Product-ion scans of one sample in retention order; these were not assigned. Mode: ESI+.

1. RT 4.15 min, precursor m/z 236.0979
83.0858(12.2)
98.1051(11.1)
125.0928(24.5)
148.0770(9.3)
149.0575(9.9)
153.0255(9.6)
214.1076(10.8)
214.1411(11.1)
227.0574(13.4)
236.1013(100.0)

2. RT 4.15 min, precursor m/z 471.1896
81.0680(14.9)
227.0589(16.5)
245.0683(47.8)
263.0812(28.4)
273.1139(18.1)
301.0844(19.2)
455.2425(20.3)
468.2758(23.8)
469.2542(20.5)
471.1904(100.0)

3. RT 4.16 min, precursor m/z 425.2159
95.0532(9.3)
125.0955(10.8)
139.1097(12.4)
140.1192(9.3)
141.0926(13.7)
285.0245(11.8)
423.1815(14.3)
423.2039(16.0)
423.2401(32.8)
425.2143(100.0)

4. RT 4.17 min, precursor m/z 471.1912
199.1166(8.3)
211.0064(8.3)
227.0611(13.2)
229.1528(8.8)
263.0809(28.1)
301.0925(17.5)
451.2256(10.8)
455.2381(15.4)
469.2491(9.9)
471.1887(100.0)

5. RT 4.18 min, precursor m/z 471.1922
83.0507(17.3)
125.0662(19.7)
227.0545(19.7)
227.1395(21.0)
233.1122(17.3)
245.0607(19.3)
263.0861(22.0)
301.0937(32.7)
469.2838(25.3)
471.1891(100.0)

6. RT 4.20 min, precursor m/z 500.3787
117.0920(61.7)
175.1339(76.1)
183.1025(18.9)
223.1393(18.2)
233.1754(19.3)
455.1785(21.2)
483.3547(100.0)
484.3539(23.5)
497.2799(25.0)
500.3742(51.1)

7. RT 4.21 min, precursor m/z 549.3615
125.0967(7.3)
225.1622(5.9)
243.0981(5.9)
489.2551(5.8)
531.3108(5.6)
547.2307(7.4)
547.2841(16.9)
547.3239(14.9)
547.3587(16.8)
549.3587(100.0)

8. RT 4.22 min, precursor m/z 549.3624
184.0728(7.1)
207.1051(3.5)
213.1205(3.7)
265.1447(3.9)
335.1813(4.6)
407.2036(3.7)
546.2695(5.5)
547.2958(13.3)
547.3580(11.6)
549.3605(100.0)

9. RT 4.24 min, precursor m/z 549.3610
104.1087(2.1)
167.1033(3.2)
191.1527(2.7)
307.1327(2.6)
349.1983(2.8)
446.2265(2.1)
546.3267(3.9)
547.2953(13.3)
547.3353(7.0)
549.3602(100.0)

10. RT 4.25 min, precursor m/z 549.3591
93.0676(2.1)
221.0800(3.0)
229.0772(1.7)
267.1643(2.1)
351.2235(2.2)
493.2898(2.7)
546.2848(2.5)
547.3105(9.5)
547.4212(1.8)
549.3605(100.0)

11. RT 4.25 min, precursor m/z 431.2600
107.0847(5.3)
133.0985(5.2)
151.0773(5.5)
155.1088(4.1)
165.1306(4.0)
227.1206(10.1)
277.1403(4.8)
378.2716(4.8)
429.2299(9.0)
431.2591(100.0)

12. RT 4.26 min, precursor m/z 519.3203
137.0616(28.0)
143.1064(23.4)
213.1086(24.8)
275.1626(22.4)
447.2937(46.3)
448.2952(20.6)
503.2683(20.1)
516.2552(24.8)
517.2792(99.5)
517.3149(100.0)

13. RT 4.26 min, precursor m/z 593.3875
167.1028(3.5)
308.1781(4.2)
323.1917(3.9)
573.3812(3.2)
590.2892(3.9)
590.3874(4.1)
590.4401(4.4)
591.3190(21.4)
591.3792(10.4)
593.3863(100.0)

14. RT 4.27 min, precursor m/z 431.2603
81.0669(5.8)
125.0972(8.5)
131.0824(4.6)
159.1158(5.1)
245.1387(11.9)
395.2826(5.8)
397.2036(5.0)
415.2366(8.5)
429.1262(4.9)
431.2613(100.0)

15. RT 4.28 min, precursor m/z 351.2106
119.0850(5.8)
137.0936(7.4)
193.0371(5.7)
221.0503(6.4)
237.1060(7.0)
266.1551(6.0)
291.1565(8.2)
307.1591(7.6)
349.1988(22.8)
351.2118(100.0)

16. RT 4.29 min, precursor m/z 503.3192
105.0706(4.2)
125.0942(4.1)
163.1098(4.6)
227.1338(5.1)
231.1367(3.5)
293.1044(3.4)
313.1663(3.4)
379.2874(4.7)
501.2950(7.6)
503.3174(100.0)

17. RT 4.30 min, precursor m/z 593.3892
111.0819(8.6)
167.1053(7.8)
225.1080(7.8)
227.1268(7.7)
245.1407(7.4)
363.2142(10.1)
590.3905(8.4)
591.2657(7.8)
591.3242(24.1)
593.3900(100.0)

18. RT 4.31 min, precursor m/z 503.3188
99.0441(5.3)
169.1241(4.3)
195.0655(4.3)
251.1590(4.9)
265.1432(4.3)
275.1516(4.4)
487.3085(5.2)
501.2423(5.8)
501.2807(6.8)
503.3194(100.0)

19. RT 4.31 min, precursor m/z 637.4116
83.0479(7.4)
165.0916(6.5)
167.0711(8.5)
393.2183(8.4)
619.3781(6.3)
630.3133(6.0)
634.3783(7.7)
635.3444(18.6)
635.3744(23.5)
637.4117(100.0)

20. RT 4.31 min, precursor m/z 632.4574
99.0414(98.0)
129.0866(100.0)
137.0582(100.0)
260.1103(100.0)
261.1612(76.5)
360.1413(78.4)
424.1880(78.4)
429.1482(90.2)
617.3723(82.4)
630.3096(94.1)

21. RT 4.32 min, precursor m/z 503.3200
139.1098(4.8)
149.0675(3.9)
181.1230(4.0)
209.1181(3.2)
299.1532(3.5)
469.3349(3.4)
487.3522(4.5)
501.2814(9.9)
501.3156(5.3)
503.3186(100.0)

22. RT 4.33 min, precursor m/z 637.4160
173.1052(6.0)
195.0678(5.9)
227.1251(6.4)
267.1583(7.9)
338.1657(6.0)
634.3553(10.7)
634.4610(9.2)
635.3127(11.3)
635.3778(38.3)
637.4106(100.0)

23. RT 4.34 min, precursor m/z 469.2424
97.0968(15.6)
128.0709(17.7)
181.1102(16.0)
227.0623(17.4)
259.1003(16.3)
434.2178(14.9)
453.2876(18.1)
467.2267(20.8)
467.2683(19.4)
469.2422(100.0)

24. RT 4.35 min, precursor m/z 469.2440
133.0996(15.8)
143.1082(17.0)
227.1654(9.8)
466.2462(16.5)
466.2798(13.3)
466.3240(10.7)
467.2249(32.6)
467.2654(60.0)
467.2972(22.6)
469.2459(100.0)

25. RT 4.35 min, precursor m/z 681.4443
184.0740(55.2)
207.1014(45.8)
339.1836(45.8)
374.1676(49.0)
618.3195(44.8)
678.3448(67.7)
678.3998(70.9)
679.3353(99.0)
679.3906(100.0)
679.4490(46.9)

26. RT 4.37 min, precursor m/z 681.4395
234.1507(9.4)
237.1418(11.9)
351.1785(12.1)
519.5984(10.0)
661.3547(9.6)
678.3487(9.6)
678.3978(18.7)
679.3527(24.0)
679.3956(19.7)
681.4375(100.0)

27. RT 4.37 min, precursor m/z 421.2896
135.1178(12.1)
187.1089(12.4)
200.1541(10.3)
217.0772(10.8)
223.0823(12.7)
361.2348(14.2)
403.2098(12.9)
419.2386(78.4)
419.2905(19.5)
421.2926(100.0)

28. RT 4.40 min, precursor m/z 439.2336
246.1524(7.2)
267.1536(7.5)
405.3064(6.3)
409.7520(5.8)
423.2475(6.7)
436.2746(17.2)
437.2228(15.7)
437.2513(23.5)
437.2872(31.0)
439.2292(100.0)

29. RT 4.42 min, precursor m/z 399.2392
155.1072(26.6)
179.0710(17.3)
189.1085(21.5)
205.1208(24.0)
211.1321(54.5)
227.1258(33.3)
270.0870(22.4)
397.1626(17.9)
397.2337(24.0)
399.2407(100.0)

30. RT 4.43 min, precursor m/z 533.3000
195.1000(26.9)
227.1263(55.5)
245.1382(31.9)
265.1513(35.7)
331.1848(31.3)
359.2039(27.5)
419.2450(29.7)
515.2935(26.4)
530.2763(35.7)
531.2993(100.0)

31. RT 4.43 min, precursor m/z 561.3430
145.0967(13.2)
217.1473(15.6)
247.1292(12.4)
343.2086(13.5)
525.3697(12.6)
527.3358(21.2)
558.3970(13.2)
559.2290(16.2)
559.3313(57.1)
561.3372(100.0)

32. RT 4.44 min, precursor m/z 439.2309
227.1259(5.0)
249.1472(5.5)
285.0176(5.5)
294.1149(8.7)
312.1309(12.0)
436.2827(7.0)
437.2031(5.8)
437.2464(15.9)
437.2783(16.3)
439.2291(100.0)

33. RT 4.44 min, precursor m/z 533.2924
107.0863(28.3)
125.0988(30.9)
227.1241(24.0)
295.1936(23.6)
349.1868(21.5)
393.2205(25.3)
401.2153(23.6)
417.2210(22.7)
515.2869(32.2)
531.2914(100.0)

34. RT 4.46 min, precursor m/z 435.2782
229.0813(4.0)
245.1433(4.0)
249.1457(3.9)
289.1433(3.6)
291.1209(3.8)
319.1875(3.9)
389.2287(5.2)
432.2382(3.6)
433.2598(15.5)
435.2722(100.0)

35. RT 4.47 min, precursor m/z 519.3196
123.1203(18.0)
125.0598(20.9)
125.0953(23.2)
249.1508(21.3)
263.0865(26.1)
307.1446(20.4)
501.3185(28.9)
516.3174(19.4)
517.2781(95.7)
517.3148(100.0)

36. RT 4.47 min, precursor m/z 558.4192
117.0892(49.8)
175.1337(40.4)
184.0772(24.4)
368.1826(24.4)
387.2139(23.5)
507.3732(27.7)
541.3975(39.0)
555.2797(100.0)
556.3223(30.5)
558.4239(75.1)

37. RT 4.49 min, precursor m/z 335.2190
155.1066(4.7)
169.0877(5.2)
170.1225(6.0)
225.1668(5.2)
238.0835(5.5)
256.0821(7.2)
278.1075(4.8)
333.1998(8.3)
333.2622(5.0)
335.2207(100.0)

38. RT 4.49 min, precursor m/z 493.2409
83.0891(10.9)
155.1078(14.2)
249.1097(24.5)
267.1568(11.1)
305.1333(28.4)
475.2600(13.4)
490.2490(12.5)
490.2744(15.6)
491.2934(36.8)
493.2402(100.0)

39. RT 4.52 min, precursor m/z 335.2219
94.0711(6.0)
151.0828(5.1)
211.0363(5.2)
221.0386(4.7)
231.0544(6.9)
299.1952(7.5)
317.2134(6.0)
323.0750(4.9)
333.1870(8.6)
335.2175(100.0)

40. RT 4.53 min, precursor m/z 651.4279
184.0767(5.6)
185.1070(6.1)
282.0916(5.0)
391.1821(4.8)
532.2753(5.3)
588.3077(4.7)
648.3931(5.2)
649.3485(22.4)
649.3831(17.0)
651.4287(100.0)

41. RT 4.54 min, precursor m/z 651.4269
123.0449(4.5)
154.0857(4.2)
211.1424(3.9)
423.2039(4.0)
598.3379(3.7)
648.2830(3.7)
648.3306(4.7)
648.3794(6.8)
649.3622(12.5)
651.4307(100.0)

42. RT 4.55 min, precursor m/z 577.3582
166.0927(20.3)
227.1246(29.3)
243.1761(19.8)
245.1137(22.0)
339.1736(22.4)
353.1919(24.1)
463.2680(42.2)
505.2794(22.0)
505.3376(36.2)
575.3168(100.0)

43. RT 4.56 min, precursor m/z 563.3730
213.1145(1.5)
227.1284(2.0)
371.1523(1.2)
373.1812(1.6)
397.2177(1.3)
415.2352(2.0)
525.2668(1.6)
543.2775(1.7)
561.3352(5.9)
563.3759(100.0)

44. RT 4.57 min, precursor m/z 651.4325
107.0847(4.6)
125.1010(4.6)
269.1279(4.8)
409.2020(4.7)
647.4150(4.6)
648.3816(7.8)
649.2836(6.6)
649.3577(22.6)
649.4346(8.2)
651.4286(100.0)

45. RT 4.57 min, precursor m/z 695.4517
147.1221(5.2)
167.1318(6.3)
177.0966(5.6)
184.0674(8.8)
277.2185(8.7)
411.2491(5.8)
692.3770(13.4)
693.3815(9.9)
693.4342(14.1)
695.4580(100.0)

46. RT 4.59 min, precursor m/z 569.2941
125.0986(8.9)
139.0359(5.8)
177.0533(6.0)
227.1370(5.5)
395.2001(5.5)
517.3532(5.6)
566.2936(10.6)
566.3724(12.8)
567.3311(16.9)
569.2938(100.0)

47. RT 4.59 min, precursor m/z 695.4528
131.0852(7.3)
184.0730(6.6)
285.1384(9.6)
313.0984(7.1)
675.3633(7.0)
692.3284(7.3)
692.4011(7.3)
693.3681(24.2)
693.4250(9.4)
695.4584(100.0)

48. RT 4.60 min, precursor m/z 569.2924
227.1239(5.2)
245.1397(5.7)
381.1947(7.0)
383.2254(4.3)
504.3033(4.5)
566.3052(4.3)
566.3773(13.0)
567.3034(12.5)
567.3475(13.7)
569.2944(100.0)

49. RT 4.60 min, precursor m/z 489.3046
135.0781(3.9)
155.1043(8.0)
163.1145(3.8)
194.1675(4.1)
209.1568(3.8)
245.1374(5.5)
486.2882(3.8)
487.2698(4.4)
487.3273(4.9)
489.3035(100.0)

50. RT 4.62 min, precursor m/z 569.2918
81.0702(6.8)
101.0581(11.1)
227.1286(5.8)
381.1974(7.6)
382.2024(6.4)
395.2032(6.6)
566.2982(7.5)
566.3810(17.8)
567.3155(27.3)
569.2936(100.0)

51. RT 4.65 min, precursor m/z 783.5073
120.0842(15.3)
179.1096(16.0)
341.1248(12.4)
590.6871(12.1)
779.4285(14.3)
780.3909(14.0)
780.4465(13.0)
781.3409(13.4)
781.4135(31.6)
783.5037(100.0)

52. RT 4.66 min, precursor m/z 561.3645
123.0785(7.8)
149.1334(6.6)
171.1029(5.8)
189.1096(6.5)
227.1239(7.7)
523.2936(6.2)
541.2960(9.4)
558.3245(6.3)
559.3243(17.2)
561.3571(100.0)

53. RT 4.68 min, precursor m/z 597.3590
183.0991(28.4)
192.1139(20.5)
197.0774(20.5)
354.2455(19.8)
409.1855(29.5)
425.1984(19.4)
594.3326(43.2)
595.2864(38.5)
595.3495(94.3)
597.3603(100.0)

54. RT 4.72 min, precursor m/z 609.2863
109.0672(8.1)
183.1026(8.0)
291.1234(8.1)
335.1896(9.8)
423.1960(7.8)
606.3151(14.6)
606.3835(11.1)
607.3093(26.0)
607.3476(31.0)
609.2894(100.0)

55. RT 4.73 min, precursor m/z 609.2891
125.0930(6.6)
387.2385(5.8)
403.2173(5.9)
423.2031(8.3)
435.2029(5.8)
606.3315(15.3)
606.3979(7.1)
607.3096(25.3)
607.3956(14.1)
609.2869(100.0)

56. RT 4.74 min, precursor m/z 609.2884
333.2059(5.4)
433.2227(5.2)
553.3683(4.8)
606.2962(7.6)
606.3329(10.2)
606.3892(7.1)
607.2603(6.7)
607.3103(21.1)
607.3476(18.1)
609.2871(100.0)

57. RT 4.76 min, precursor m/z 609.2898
85.0665(12.5)
369.2182(12.2)
421.1803(11.6)
421.2072(14.5)
449.2411(13.1)
606.3611(18.9)
607.3013(21.8)
607.3365(27.8)
607.4092(14.5)
609.2911(100.0)

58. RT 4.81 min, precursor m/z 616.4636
117.0919(41.1)
227.1250(29.4)
246.9243(31.7)
247.9367(29.4)
331.9548(31.7)
393.9674(36.3)
477.9832(29.7)
540.0044(68.3)
599.4367(38.6)
616.4661(100.0)

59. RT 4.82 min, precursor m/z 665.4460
151.0662(2.5)
207.0553(1.8)
317.1917(1.8)
611.4205(2.1)
619.3887(2.0)
662.3251(2.0)
663.2830(2.8)
663.3282(10.1)
663.3978(6.0)
665.4450(100.0)

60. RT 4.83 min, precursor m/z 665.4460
191.1046(2.4)
211.0988(2.8)
377.2585(2.4)
662.3561(2.3)
662.4205(2.6)
662.4501(2.3)
663.3038(2.4)
663.3602(6.7)
663.4172(5.6)
665.4453(100.0)

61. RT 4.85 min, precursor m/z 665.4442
184.0696(4.0)
349.2294(3.3)
425.2328(3.7)
503.2421(3.5)
662.3969(3.9)
663.2997(3.3)
663.3434(6.2)
663.3948(6.0)
663.4269(8.3)
665.4419(100.0)

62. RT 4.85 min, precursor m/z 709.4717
184.0722(9.9)
227.1292(5.7)
523.2960(6.5)
623.3277(6.2)
672.4332(6.5)
706.3658(4.9)
706.4239(6.6)
707.3511(9.1)
707.4326(9.1)
709.4725(100.0)

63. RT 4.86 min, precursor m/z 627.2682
227.0579(16.0)
227.1298(20.0)
245.0653(13.3)
439.1671(20.6)
624.0354(85.7)
624.3308(18.7)
625.0292(15.6)
625.3170(45.1)
625.3691(22.4)
627.2744(100.0)

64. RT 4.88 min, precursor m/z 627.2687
227.1230(32.1)
245.0649(31.8)
263.0820(26.2)
439.1632(29.4)
457.1732(32.1)
624.0337(100.0)
624.4227(35.0)
625.0349(23.6)
625.3536(63.0)
627.2735(91.0)

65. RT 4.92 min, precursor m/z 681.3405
107.0857(13.1)
173.1292(18.1)
227.1302(16.4)
438.2121(17.1)
613.3517(11.9)
677.3994(17.9)
678.3834(12.9)
679.3305(51.4)
679.4145(63.8)
681.3492(100.0)

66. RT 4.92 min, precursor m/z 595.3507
163.1478(28.1)
189.1137(43.3)
227.1299(45.0)
387.2389(24.2)
409.2235(23.6)
411.2236(24.7)
413.3396(25.3)
592.3743(100.0)
593.3304(98.3)
593.3865(50.6)

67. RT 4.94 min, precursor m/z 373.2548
119.0890(10.2)
165.0921(9.9)
189.0399(8.1)
192.0895(8.1)
199.1286(8.9)
202.0968(10.2)
241.1684(9.2)
245.1400(8.4)
264.2041(9.9)
373.2596(100.0)

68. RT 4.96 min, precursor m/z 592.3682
125.0950(49.4)
211.0944(36.8)
227.1286(100.0)
369.2249(60.8)
387.2326(47.1)
409.2252(51.5)
415.2365(34.5)
539.3267(42.1)
557.3336(58.8)
589.3331(34.8)

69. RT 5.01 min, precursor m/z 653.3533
127.1157(10.0)
155.1051(12.6)
163.1118(10.6)
184.0747(19.9)
485.2435(10.0)
650.3189(11.9)
650.3747(10.4)
651.3384(29.6)
651.3719(29.2)
653.3505(100.0)

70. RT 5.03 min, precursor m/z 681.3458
184.0538(8.1)
184.0871(8.8)
189.1111(8.3)
267.1263(10.5)
437.2130(12.0)
667.3665(10.9)
678.3810(11.6)
679.3281(28.4)
679.4594(91.6)
681.3492(100.0)

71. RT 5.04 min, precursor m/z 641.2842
125.0974(18.3)
227.1261(29.5)
228.0634(13.4)
245.0707(31.7)
453.1849(25.4)
469.2444(15.4)
471.1844(20.0)
638.3769(17.8)
639.3259(53.2)
641.2841(100.0)

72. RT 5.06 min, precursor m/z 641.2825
139.0735(11.8)
227.0577(8.9)
227.1267(29.0)
228.1336(9.5)
245.0695(23.4)
401.2145(11.2)
453.1786(37.0)
625.3118(12.9)
639.3362(43.2)
641.2865(100.0)

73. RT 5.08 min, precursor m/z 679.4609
184.0767(1.9)
227.1308(1.9)
453.2403(1.2)
493.2388(1.4)
641.3491(1.6)
659.3752(1.4)
676.3717(2.2)
677.3188(4.1)
677.3928(3.7)
679.4605(100.0)

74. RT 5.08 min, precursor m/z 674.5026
117.0898(96.5)
133.0995(36.7)
175.1319(25.1)
195.1226(22.6)
227.1246(37.2)
335.2141(38.2)
453.2560(37.2)
537.3488(22.6)
641.3220(25.1)
674.5002(100.0)

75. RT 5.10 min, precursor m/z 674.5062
117.0888(32.0)
175.1340(31.0)
227.1279(32.6)
335.2189(20.4)
453.2529(31.3)
471.2480(17.7)
655.3802(18.4)
657.4882(26.9)
671.3959(31.0)
674.4987(100.0)

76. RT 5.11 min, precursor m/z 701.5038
103.0767(25.7)
115.0765(31.8)
117.0909(100.0)
149.0860(16.9)
161.1206(24.4)
175.1330(42.5)
291.2184(19.5)
698.3555(19.5)
699.3839(41.2)
701.5111(20.8)

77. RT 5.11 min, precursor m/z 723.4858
184.0735(4.3)
253.1599(2.9)
299.1200(2.7)
495.2672(3.5)
720.4090(4.9)
721.3393(3.9)
721.4044(5.9)
721.4517(7.3)
721.5856(3.6)
723.4877(100.0)

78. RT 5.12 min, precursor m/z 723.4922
179.1091(2.7)
184.0746(8.9)
282.0709(3.4)
290.1421(3.2)
367.2079(4.9)
705.4262(2.9)
720.3593(3.6)
720.4272(5.1)
721.3958(11.1)
723.4825(100.0)

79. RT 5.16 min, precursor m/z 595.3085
117.0899(4.7)
135.1171(4.7)
181.1251(5.5)
197.1376(6.0)
227.1280(7.0)
391.2130(6.5)
407.2098(6.2)
592.3848(13.0)
593.3265(32.8)
595.3109(100.0)

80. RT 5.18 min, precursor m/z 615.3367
137.0951(86.2)
221.1112(70.1)
245.1539(58.6)
410.2289(55.2)
427.2223(65.5)
579.3129(67.9)
597.3315(94.3)
612.3336(87.3)
612.4274(66.7)
613.3170(100.0)

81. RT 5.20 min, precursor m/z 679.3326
184.0720(20.5)
205.1213(10.0)
221.1183(13.8)
223.1322(12.8)
278.1410(10.3)
491.2196(10.0)
676.4053(11.9)
677.3184(16.1)
677.4453(100.0)
679.3321(74.2)

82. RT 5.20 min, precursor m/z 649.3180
121.1018(8.8)
227.1235(8.8)
249.1105(7.0)
335.1609(8.1)
335.2178(7.4)
385.1922(7.6)
461.2106(7.3)
463.2237(9.8)
647.4120(28.6)
649.3168(100.0)

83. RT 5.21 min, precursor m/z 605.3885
171.1049(13.6)
173.1286(10.5)
227.1252(17.0)
245.1371(12.8)
335.2209(14.3)
427.3495(9.6)
585.3204(10.5)
602.3718(9.8)
603.3806(39.5)
605.3870(100.0)

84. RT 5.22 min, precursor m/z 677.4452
184.0734(16.1)
245.1395(9.5)
313.2804(12.0)
411.2362(10.0)
415.2343(11.0)
489.2698(11.7)
491.2275(10.3)
675.3198(9.5)
675.3937(16.9)
677.4456(100.0)

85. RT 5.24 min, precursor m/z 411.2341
109.0644(9.4)
161.1331(8.9)
187.1466(9.7)
349.1420(9.7)
352.1411(8.9)
405.1447(9.2)
405.1709(8.9)
409.2208(10.0)
409.2529(15.6)
411.2338(100.0)

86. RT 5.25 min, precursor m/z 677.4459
109.1003(3.7)
169.0991(5.7)
184.0730(8.3)
227.1275(6.0)
357.1417(5.1)
639.3574(6.1)
657.3567(4.6)
674.4174(9.9)
675.3669(8.7)
677.4432(100.0)

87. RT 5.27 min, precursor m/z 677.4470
125.0976(4.6)
184.0710(4.8)
639.3732(4.0)
657.4382(5.2)
674.3613(4.6)
674.3958(4.6)
674.4778(5.7)
675.3486(3.9)
675.3954(9.7)
677.4414(100.0)

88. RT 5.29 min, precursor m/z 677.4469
117.1043(5.1)
163.0743(5.2)
184.0719(10.7)
437.2242(4.7)
505.3250(4.5)
643.4124(4.6)
675.3569(5.2)
675.4041(4.6)
675.4722(4.5)
677.4413(100.0)

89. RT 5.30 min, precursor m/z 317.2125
81.0699(8.4)
135.1208(7.8)
149.0983(13.3)
153.1655(9.9)
173.1300(7.1)
271.2069(12.5)
279.2367(9.8)
299.2582(8.9)
300.2925(7.8)
317.2112(100.0)

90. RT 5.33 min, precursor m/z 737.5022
149.0986(3.1)
165.0917(3.1)
245.1522(3.0)
377.2024(2.8)
434.1687(2.9)
510.2390(2.9)
721.3982(2.9)
735.3728(5.8)
735.4316(9.0)
737.5013(100.0)

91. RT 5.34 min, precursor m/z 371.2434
97.1011(15.8)
125.0995(9.7)
135.0771(7.2)
155.1053(8.3)
161.1315(9.2)
195.1437(9.2)
209.0506(13.3)
237.0802(8.3)
241.0850(11.4)
371.2447(100.0)

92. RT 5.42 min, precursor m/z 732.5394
117.0905(92.2)
131.0675(28.5)
175.1360(26.4)
227.1230(27.5)
233.1759(40.9)
291.2225(32.6)
383.2062(25.4)
491.2422(24.9)
729.4437(31.1)
732.5425(100.0)

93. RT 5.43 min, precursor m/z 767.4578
143.1095(9.5)
197.1307(7.9)
561.3375(7.6)
579.3553(10.4)
594.3553(8.3)
763.4133(17.1)
764.4463(8.3)
764.5225(7.3)
765.4377(25.9)
767.4534(100.0)

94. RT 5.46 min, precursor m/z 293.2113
99.0793(5.8)
109.0924(6.1)
151.1126(36.9)
168.0242(5.1)
223.1339(5.8)
237.1086(5.4)
248.1942(6.4)
275.1940(6.1)
281.1264(5.1)
293.2083(100.0)

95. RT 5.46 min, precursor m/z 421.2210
192.1033(10.8)
243.1873(10.2)
251.1682(11.1)
283.1041(13.4)
293.2168(10.5)
335.1787(11.1)
341.2652(100.0)
342.2717(14.8)
419.2841(31.2)
421.2255(11.1)

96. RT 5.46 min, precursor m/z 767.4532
111.0428(13.1)
125.0904(12.5)
171.0982(22.4)
211.0955(11.9)
227.1227(21.5)
246.1105(11.5)
397.2238(14.4)
579.3361(20.8)
765.4373(68.0)
767.4578(100.0)

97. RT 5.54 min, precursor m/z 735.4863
95.0900(8.0)
107.0866(8.5)
184.0767(6.7)
419.1850(8.8)
437.1906(6.5)
481.2675(4.6)
703.4567(4.7)
733.3968(11.9)
733.4632(7.5)
735.4877(100.0)

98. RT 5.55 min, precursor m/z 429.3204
121.1036(12.7)
141.0735(9.5)
149.1237(9.5)
157.1008(19.3)
170.0970(10.1)
259.2104(12.3)
411.3532(11.1)
413.3133(14.2)
427.2994(18.4)
429.3155(100.0)

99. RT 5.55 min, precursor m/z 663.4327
165.1267(6.3)
184.0758(7.0)
213.1117(5.4)
263.1810(7.4)
421.2168(8.8)
437.2570(5.5)
491.3077(7.1)
660.4254(6.5)
661.3999(17.9)
663.4289(100.0)

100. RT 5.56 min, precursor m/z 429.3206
93.0767(52.7)
117.0927(62.2)
153.1241(50.0)
174.1233(54.1)
175.1315(67.6)
175.1534(55.4)
179.1188(48.7)
222.1029(48.7)
409.3457(91.9)
427.3115(100.0)
